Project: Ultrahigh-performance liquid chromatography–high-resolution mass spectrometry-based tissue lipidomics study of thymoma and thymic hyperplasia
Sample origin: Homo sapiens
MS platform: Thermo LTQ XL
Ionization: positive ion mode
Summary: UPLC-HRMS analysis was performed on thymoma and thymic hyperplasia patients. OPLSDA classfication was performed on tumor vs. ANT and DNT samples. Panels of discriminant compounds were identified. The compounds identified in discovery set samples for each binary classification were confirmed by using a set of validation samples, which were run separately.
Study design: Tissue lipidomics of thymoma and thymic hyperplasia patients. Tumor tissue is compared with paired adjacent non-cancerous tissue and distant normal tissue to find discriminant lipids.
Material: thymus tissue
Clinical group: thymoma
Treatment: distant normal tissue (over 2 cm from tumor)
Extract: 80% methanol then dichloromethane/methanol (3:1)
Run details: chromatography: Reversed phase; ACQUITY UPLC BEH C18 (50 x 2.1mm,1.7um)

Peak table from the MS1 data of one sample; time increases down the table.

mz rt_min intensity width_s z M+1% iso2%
703.468 6.12 5.9e3 13 1 41 -
841.523 6.12 5.6e3 14 - - -
703.851 6.12 4.4e3 7 - - -
766.574 6.13 3.6e4 14 1 40 9
773.536 6.13 2.3e4 10 1 47 -
704.617 6.13 1.1e4 12 - - -
175.896 6.13 1.1e4 13 - - -
722.546 6.13 9.9e3 7 2 97 -
371.767 6.13 7.5e3 9 - - -
771.547 6.13 4.9e3 14 1 70 -
740.557 6.15 2.6e4 12 1 37 -
384.337 6.15 1.4e4 17 - - -
198.093 6.15 1.3e4 5 - - -
707.556 6.15 1.2e4 10 - - -
741.528 6.15 7.5e3 11 - - -
385.361 6.15 5.5e3 28 - - -
445.399 6.15 4.9e3 10 - - -
704.390 6.15 4.6e3 8 - - -
176.147 6.15 4.5e3 12 - - -
703.843 6.15 4.1e3 5 - - -
787.526 6.16 1.3e4 12 1 40 -
198.094 6.16 1.2e4 13 - - -
685.564 6.16 7.2e3 11 - - -
863.626 6.16 4.3e3 9 - - -
391.777 6.16 4.0e3 15 - - -
371.264 6.18 1.8e4 11 - - -
703.647 6.18 1.2e4 14 1 36 -
907.515 6.18 4.7e3 11 - - -
703.635 6.20 1.6e4 11 1 49 -
429.432 6.20 7.1e3 13 - - -
384.371 6.20 6.2e3 24 - - -
799.860 6.20 4.5e3 54 - - -
703.609 6.21 1.7e4 8 1 39 -
703.518 6.21 1.7e4 14 1 45 -
558.485 6.21 7.8e3 9 - - -
764.522 6.23 2.8e4 9 1 36 -
748.526 6.23 2.2e4 22 1 49 -
862.624 6.23 8.5e3 10 - - -
703.555 6.25 3.7e4 4 - - -
581.560 6.25 1.0e4 7 1 34 -
